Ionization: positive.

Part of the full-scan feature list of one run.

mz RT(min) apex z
542.558 17.18 1.9e1 -
438.390 17.18 1.7e1 -
157.089 17.18 1.1e1 -
649.647 17.19 4.5e1 -
535.489 17.19 3.3e1 -
654.602 17.19 3.2e1 -
698.659 17.19 2.6e1 -
708.726 17.19 2.2e1 -
158.963 17.19 2.0e1 -
527.446 17.19 1.9e1 -
699.645 17.19 1.9e1 -
699.224 17.19 1.7e1 -
599.649 17.19 1.3e1 -
633.619 17.20 3.9e1 -
487.376 17.20 3.3e1 -
443.335 17.20 3.2e1 -
599.530 17.20 2.9e1 -
265.962 17.20 2.8e1 -
686.215 17.20 2.6e1 -
539.414 17.20 7.2e0 -
569.576 17.21 4.7e1 -
601.540 17.21 3.7e1 -
673.642 17.21 2.9e1 -
647.620 17.21 2.8e1 -
570.479 17.21 2.8e1 -
661.636 17.21 2.7e1 -
525.508 17.21 2.2e1 -
556.476 17.21 2.0e1 -
635.631 17.22 3.5e1 -
684.201 17.22 3.4e1 -
546.500 17.22 3.2e1 -
718.715 17.22 2.4e1 -
710.664 17.22 2.0e1 -
515.439 17.22 1.8e1 -
700.213 17.22 1.8e1 -
605.568 17.23 4.6e1 -
609.607 17.23 4.5e1 -
536.514 17.23 4.5e1 -
619.590 17.23 4.0e1 -
637.633 17.23 3.6e1 -
512.518 17.23 2.5e1 -
686.196 17.23 2.1e1 -
657.605 17.23 1.5e1 -
581.584 17.23 4.4e1 -
573.501 17.23 3.6e1 -
553.547 17.23 3.4e1 -
570.591 17.23 2.8e1 -
519.473 17.23 2.3e1 -
503.429 17.23 1.8e1 -
199.181 17.23 8.1e0 -
385.294 17.23 8.1e0 -
595.604 17.24 4.3e1 -
217.105 17.24 2.6e1 -
507.468 17.24 2.4e1 -
728.712 17.24 1.9e1 -
518.481 17.24 1.7e1 -
603.557 17.25 4.1e1 -
524.519 17.25 4.0e1 -
627.568 17.25 2.7e1 -
694.713 17.25 2.4e1 -
584.510 17.25 2.2e1 -
506.465 17.25 2.0e1 -
497.492 17.25 1.8e1 -
171.153 17.25 1.2e1 -
469.450 17.25 1.2e1 -
540.547 17.26 4.6e1 -
567.569 17.26 3.9e1 -
339.349 17.26 3.7e1 -
690.678 17.26 3.6e1 -
611.635 17.26 2.6e1 -
517.446 17.26 2.3e1 -
505.445 17.26 2.1e1 -
226.954 17.27 3.6e1 -
537.516 17.27 3.5e1 -
546.491 17.27 3.1e1 -
670.631 17.27 3.0e1 -
746.743 17.27 1.8e1 -
468.461 17.27 1.2e1 -
413.272 17.28 3.7e1 -
714.687 17.28 2.8e1 -
466.429 17.28 1.6e1 -
173.082 17.28 1.0e1 -
715.233 17.28 9.1e0 -
551.530 17.28 4.4e1 -
644.617 17.28 4.1e1 -
549.517 17.28 4.1e1 -
586.538 17.28 3.6e1 -
706.714 17.28 3.4e1 -
597.618 17.28 3.0e1 -
730.696 17.28 2.0e1 -
171.149 17.28 1.7e1 -
457.350 17.28 9.1e0 -
652.655 17.29 4.6e1 -
563.525 17.29 3.5e1 -
631.592 17.29 3.5e1 -
531.455 17.29 2.8e1 -
535.490 17.29 2.8e1 -
555.571 17.29 2.7e1 -
493.452 17.29 2.0e1 -
738.662 17.29 1.5e1 -
